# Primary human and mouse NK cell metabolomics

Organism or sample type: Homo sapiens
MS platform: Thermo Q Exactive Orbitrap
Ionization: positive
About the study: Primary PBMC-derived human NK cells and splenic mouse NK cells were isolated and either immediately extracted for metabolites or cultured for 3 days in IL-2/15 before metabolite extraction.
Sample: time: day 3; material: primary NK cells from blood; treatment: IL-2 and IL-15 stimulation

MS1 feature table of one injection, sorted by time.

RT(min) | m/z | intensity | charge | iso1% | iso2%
5.08 | 172.040 | 1.0e4 | - | - | -
5.08 | 100.051 | 9.3e3 | - | - | -
5.08 | 256.263 | 7.2e3 | - | - | -
5.08 | 124.041 | 6.4e3 | - | - | -
5.13 | 249.060 | 1.3e5 | 1 | 12 | -
5.13 | 312.110 | 1.3e5 | 1 | 12 | -
5.13 | 144.081 | 9.1e4 | 1 | 10 | -
5.13 | 138.055 | 8.6e4 | - | - | -
5.13 | 375.165 | 8.1e4 | 1 | 17 | -
5.13 | 294.100 | 6.6e4 | - | - | -
5.13 | 132.081 | 6.6e4 | - | - | -
5.13 | 243.052 | 6.4e4 | 1 | 13 | -
5.13 | 170.060 | 3.6e4 | - | - | -
5.13 | 188.079 | 3.1e4 | - | - | -
5.13 | 134.031 | 2.7e4 | - | - | -
5.13 | 87.027 | 2.5e4 | - | - | -
5.13 | 188.077 | 1.9e4 | - | - | -
5.13 | 400.084 | 1.8e4 | - | - | -
5.13 | 194.102 | 1.7e4 | - | - | -
5.13 | 141.113 | 1.6e4 | - | - | -
5.13 | 117.057 | 1.5e4 | - | - | -
5.13 | 323.051 | 1.4e4 | - | - | -
5.13 | 105.037 | 1.3e4 | - | - | -
5.13 | 105.001 | 1.1e4 | - | - | -
5.13 | 127.075 | 1.1e4 | - | - | -
5.13 | 276.089 | 1.0e4 | - | - | -
5.13 | 115.021 | 9.7e3 | - | - | -
5.13 | 113.071 | 8.6e3 | - | - | -
5.13 | 142.123 | 8.3e3 | - | - | -
5.18 | 112.051 | 1.3e5 | - | - | -
5.18 | 118.065 | 1.1e5 | 1 | 8 | -
5.18 | 159.091 | 1.0e5 | - | - | -
5.18 | 531.836 | 8.9e4 | - | - | -
5.18 | 385.101 | 6.5e4 | 1 | 10 | -
5.18 | 165.051 | 4.8e4 | - | - | -
5.18 | 124.024 | 4.4e4 | - | - | -
5.18 | 399.630 | 3.6e4 | - | - | -
5.18 | 244.093 | 2.6e4 | - | - | -
5.18 | 142.035 | 2.3e4 | - | - | -
5.18 | 140.002 | 2.2e4 | - | - | -
